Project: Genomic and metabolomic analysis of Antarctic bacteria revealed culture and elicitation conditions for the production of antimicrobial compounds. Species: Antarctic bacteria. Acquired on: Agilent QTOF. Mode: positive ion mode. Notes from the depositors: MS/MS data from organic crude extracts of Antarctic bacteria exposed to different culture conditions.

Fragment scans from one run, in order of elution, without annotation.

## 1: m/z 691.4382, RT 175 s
│ mass │ Intensity │
│ 87.042 │ 3 │
│ 130.155 │ 1 │
│ 133.083 │ 2 │
│ 177.129 │ 1 │
│ 224.081 │ 1 │
│ 341.247 │ 1 │
│ 463.706 │ 1 │
│ 573.362 │ 1 │
│ 607.343 │ 1 │
│ 633.366 │ 1 │
│ 657.428 │ 2 │
│ 675.439 │ 1 │
│ 687.289 │ 1 │
│ 691.438 │ 100 │

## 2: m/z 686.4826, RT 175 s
│ mass │ Intensity │
│ 119.084 │ 3 │
│ 137.093 │ 3 │
│ 319.210 │ 2 │
│ 350.230 │ 4 │
│ 447.319 │ 3 │
│ 529.352 │ 2 │
│ 562.692 │ 3 │
│ 583.424 │ 2 │
│ 601.399 │ 7 │
│ 602.413 │ 6 │
│ 603.406 │ 2 │
│ 633.449 │ 6 │
│ 651.446 │ 2 │
│ 686.483 │ 100 │

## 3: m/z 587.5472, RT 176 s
│ mass │ Intensity │
│ 226.046 │ 1 │
│ 587.547 │ 100 │

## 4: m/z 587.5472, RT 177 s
│ mass │ Intensity │
│ 564.620 │ 2 │
│ 587.548 │ 100 │

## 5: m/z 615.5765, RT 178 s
│ mass │ Intensity │
│ 59.941 │ 1 │
│ 210.012 │ 1 │
│ 266.165 │ 2 │
│ 317.166 │ 1 │
│ 321.232 │ 1 │
│ 484.244 │ 2 │
│ 487.321 │ 1 │
│ 502.304 │ 1 │
│ 518.245 │ 1 │
│ 543.286 │ 1 │
│ 557.420 │ 1 │
│ 599.212 │ 1 │
│ 614.041 │ 1 │
│ 615.578 │ 100 │

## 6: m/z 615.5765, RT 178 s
│ mass │ Intensity │
│ 89.062 │ 4 │
│ 125.094 │ 3 │
│ 151.107 │ 3 │
│ 158.962 │ 3 │
│ 161.132 │ 5 │
│ 193.116 │ 5 │
│ 204.100 │ 3 │
│ 243.231 │ 4 │
│ 278.159 │ 4 │
│ 288.103 │ 3 │
│ 299.159 │ 5 │
│ 331.136 │ 4 │
│ 400.914 │ 4 │
│ 615.578 │ 100 │

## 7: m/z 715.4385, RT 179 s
│ mass │ Intensity │
│ 715.443 │ 100 │

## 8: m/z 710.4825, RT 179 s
│ mass │ Intensity │
│ 51.021 │ 1 │
│ 191.139 │ 1 │
│ 239.160 │ 1 │
│ 251.163 │ 2 │
│ 375.251 │ 1 │
│ 393.265 │ 1 │
│ 447.310 │ 4 │
│ 448.308 │ 1 │
│ 643.420 │ 1 │
│ 644.417 │ 1 │
│ 661.432 │ 5 │
│ 662.432 │ 2 │
│ 710.487 │ 100 │

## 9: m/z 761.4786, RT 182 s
│ mass │ Intensity │
│ 761.484 │ 100 │

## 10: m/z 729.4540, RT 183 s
│ mass │ Intensity │
│ 187.882 │ 4 │
│ 206.038 │ 3 │
│ 319.221 │ 6 │
│ 428.220 │ 1 │
│ 441.171 │ 1 │
│ 472.310 │ 2 │
│ 556.573 │ 1 │
│ 582.439 │ 1 │
│ 626.416 │ 1 │
│ 719.337 │ 2 │
│ 724.670 │ 1 │
│ 725.955 │ 1 │
│ 729.459 │ 100 │

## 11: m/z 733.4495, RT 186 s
│ mass │ Intensity │
│ 237.110 │ 1 │
│ 487.294 │ 1 │
│ 487.319 │ 1 │
│ 645.851 │ 1 │
│ 689.455 │ 3 │
│ 690.464 │ 1 │
│ 701.414 │ 1 │
│ 715.432 │ 3 │
│ 716.460 │ 1 │
│ 733.453 │ 100 │

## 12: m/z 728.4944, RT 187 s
│ mass │ Intensity │
│ 135.077 │ 3 │
│ 195.119 │ 3 │
│ 317.205 │ 4 │
│ 465.323 │ 4 │
│ 473.303 │ 2 │
│ 495.121 │ 2 │
│ 625.396 │ 2 │
│ 661.439 │ 4 │
│ 661.459 │ 3 │
│ 662.436 │ 5 │
│ 671.439 │ 2 │
│ 679.439 │ 2 │
│ 680.458 │ 2 │
│ 728.495 │ 100 │

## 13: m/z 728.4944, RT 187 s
│ mass │ Intensity │
│ 137.130 │ 11 │
│ 181.120 │ 9 │
│ 269.175 │ 9 │
│ 279.159 │ 11 │
│ 331.218 │ 14 │
│ 336.220 │ 9 │
│ 353.232 │ 11 │
│ 473.312 │ 9 │
│ 643.406 │ 9 │
│ 644.422 │ 14 │
│ 661.436 │ 33 │
│ 662.434 │ 17 │
│ 679.448 │ 34 │
│ 728.493 │ 100 │

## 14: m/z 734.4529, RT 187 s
│ mass │ Intensity │
│ 90.919 │ 5 │
│ 461.276 │ 6 │
│ 629.431 │ 2 │
│ 690.458 │ 2 │
│ 730.076 │ 1 │
│ 730.301 │ 4 │
│ 731.005 │ 2 │
│ 734.447 │ 100 │

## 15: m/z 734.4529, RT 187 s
│ mass │ Intensity │
│ 125.090 │ 13 │
│ 135.080 │ 8 │
│ 185.119 │ 17 │
│ 199.143 │ 8 │
│ 229.133 │ 15 │
│ 237.150 │ 7 │
│ 265.181 │ 8 │
│ 279.153 │ 5 │
│ 313.214 │ 4 │
│ 451.217 │ 7 │
│ 462.275 │ 5 │
│ 479.325 │ 7 │
│ 491.261 │ 7 │
│ 734.453 │ 100 │

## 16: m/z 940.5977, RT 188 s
│ mass │ Intensity │
│ 203.140 │ 1 │
│ 341.778 │ 1 │
│ 442.302 │ 4 │
│ 491.399 │ 1 │
│ 926.081 │ 1 │
│ 938.139 │ 2 │
│ 940.596 │ 100 │

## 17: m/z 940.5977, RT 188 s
│ mass │ Intensity │
│ 657.470 │ 2 │
│ 722.531 │ 2 │
│ 869.335 │ 1 │
│ 935.533 │ 2 │
│ 940.598 │ 100 │

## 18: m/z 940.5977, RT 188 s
│ mass │ Intensity │
│ 59.062 │ 5 │
│ 177.102 │ 5 │
│ 219.180 │ 5 │
│ 265.961 │ 7 │
│ 291.229 │ 2 │
│ 317.170 │ 9 │
│ 632.409 │ 8 │
│ 657.469 │ 11 │
│ 658.454 │ 3 │
│ 662.418 │ 2 │
│ 686.519 │ 3 │
│ 711.401 │ 2 │
│ 885.375 │ 6 │
│ 940.599 │ 100 │

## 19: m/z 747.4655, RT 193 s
│ mass │ Intensity │
│ 223.990 │ 1 │
│ 747.468 │ 100 │

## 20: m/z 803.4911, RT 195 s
│ mass │ Intensity │
│ 711.107 │ 1 │
│ 803.491 │ 100 │

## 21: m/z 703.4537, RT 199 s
│ mass │ Intensity │
│ 331.232 │ 1 │
│ 703.459 │ 100 │

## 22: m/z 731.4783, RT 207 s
│ mass │ Intensity │
│ 59.046 │ 10 │
│ 173.931 │ 2 │
│ 440.260 │ 2 │
│ 687.000 │ 2 │
│ 703.438 │ 2 │
│ 727.111 │ 1 │
│ 727.363 │ 1 │
│ 731.481 │ 100 │

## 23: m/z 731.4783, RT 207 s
│ mass │ Intensity │
│ 59.047 │ 8 │
│ 59.062 │ 9 │
│ 87.040 │ 9 │
│ 99.079 │ 4 │
│ 129.099 │ 8 │
│ 133.084 │ 7 │
│ 171.107 │ 6 │
│ 176.139 │ 5 │
│ 279.201 │ 5 │
│ 477.270 │ 5 │
│ 497.288 │ 5 │
│ 534.829 │ 6 │
│ 703.421 │ 8 │
│ 731.479 │ 100 │

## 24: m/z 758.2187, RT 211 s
│ mass │ Intensity │
│ 147.065 │ 2 │
│ 221.082 │ 4 │
│ 281.051 │ 14 │
│ 282.052 │ 5 │
│ 295.098 │ 2 │
│ 341.015 │ 3 │
│ 355.069 │ 5 │
│ 429.092 │ 8 │
│ 430.083 │ 3 │
│ 431.075 │ 3 │
│ 503.105 │ 10 │
│ 504.112 │ 5 │
│ 505.104 │ 4 │
│ 758.221 │ 100 │

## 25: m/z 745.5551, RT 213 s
│ mass │ Intensity │
│ 374.086 │ 1 │
│ 505.092 │ 1 │
│ 541.946 │ 1 │
│ 609.792 │ 2 │
│ 648.128 │ 3 │
│ 741.458 │ 1 │
│ 745.558 │ 100 │

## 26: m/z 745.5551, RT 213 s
│ mass │ Intensity │
│ 87.042 │ 4 │
│ 154.059 │ 1 │
│ 161.094 │ 1 │
│ 226.943 │ 1 │
│ 252.170 │ 1 │
│ 377.271 │ 1 │
│ 435.243 │ 2 │
│ 436.231 │ 1 │
│ 481.344 │ 1 │
│ 562.495 │ 1 │
│ 580.527 │ 1 │
│ 598.395 │ 1 │
│ 611.099 │ 1 │
│ 745.560 │ 100 │

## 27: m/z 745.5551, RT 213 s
│ mass │ Intensity │
│ 83.083 │ 3 │
│ 119.087 │ 3 │
│ 154.061 │ 2 │
│ 193.125 │ 4 │
│ 221.151 │ 2 │
│ 292.227 │ 2 │
│ 435.235 │ 11 │
│ 561.443 │ 2 │
│ 625.397 │ 2 │
│ 659.441 │ 2 │
│ 674.345 │ 2 │
│ 729.446 │ 5 │
│ 730.457 │ 2 │
│ 745.558 │ 100 │

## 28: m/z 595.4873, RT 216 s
│ mass │ Intensity │
│ 59.060 │ 8 │
│ 221.084 │ 10 │
│ 223.091 │ 13 │
│ 267.265 │ 2 │
│ 298.053 │ 5 │
│ 311.283 │ 12 │
│ 341.842 │ 8 │
│ 557.486 │ 4 │
│ 595.487 │ 100 │

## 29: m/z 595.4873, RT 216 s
│ mass │ Intensity │
│ 111.116 │ 9 │
│ 127.114 │ 13 │
│ 179.143 │ 35 │
│ 221.087 │ 10 │
│ 277.210 │ 19 │
│ 283.050 │ 18 │
│ 293.154 │ 16 │
│ 313.273 │ 39 │
│ 355.055 │ 14 │
│ 356.071 │ 10 │
│ 395.333 │ 12 │
│ 415.029 │ 13 │
│ 461.402 │ 21 │
│ 595.489 │ 100 │

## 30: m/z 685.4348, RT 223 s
│ mass │ Intensity │
│ 685.439 │ 100 │

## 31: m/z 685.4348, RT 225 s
│ mass │ Intensity │
│ 685.439 │ 100 │

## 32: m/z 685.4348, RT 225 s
│ mass │ Intensity │
│ 489.937 │ 1 │
│ 685.437 │ 100 │

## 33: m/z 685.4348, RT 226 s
│ mass │ Intensity │
│ 685.437 │ 100 │
│ 685.744 │ 1 │

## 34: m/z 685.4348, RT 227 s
│ mass │ Intensity │
│ 64.010 │ 1 │
│ 685.437 │ 100 │

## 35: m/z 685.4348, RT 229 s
│ mass │ Intensity │
│ 682.421 │ 1 │
│ 685.437 │ 100 │

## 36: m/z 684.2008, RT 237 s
│ mass │ Intensity │
│ 73.048 │ 17 │
│ 147.065 │ 12 │
│ 221.082 │ 28 │
│ 222.086 │ 24 │
│ 223.060 │ 9 │
│ 281.049 │ 20 │
│ 341.013 │ 24 │
│ 355.068 │ 22 │
│ 429.087 │ 100 │
│ 430.088 │ 44 │
│ 430.877 │ 8 │
│ 431.087 │ 18 │
│ 432.095 │ 12 │
│ 684.208 │ 31 │
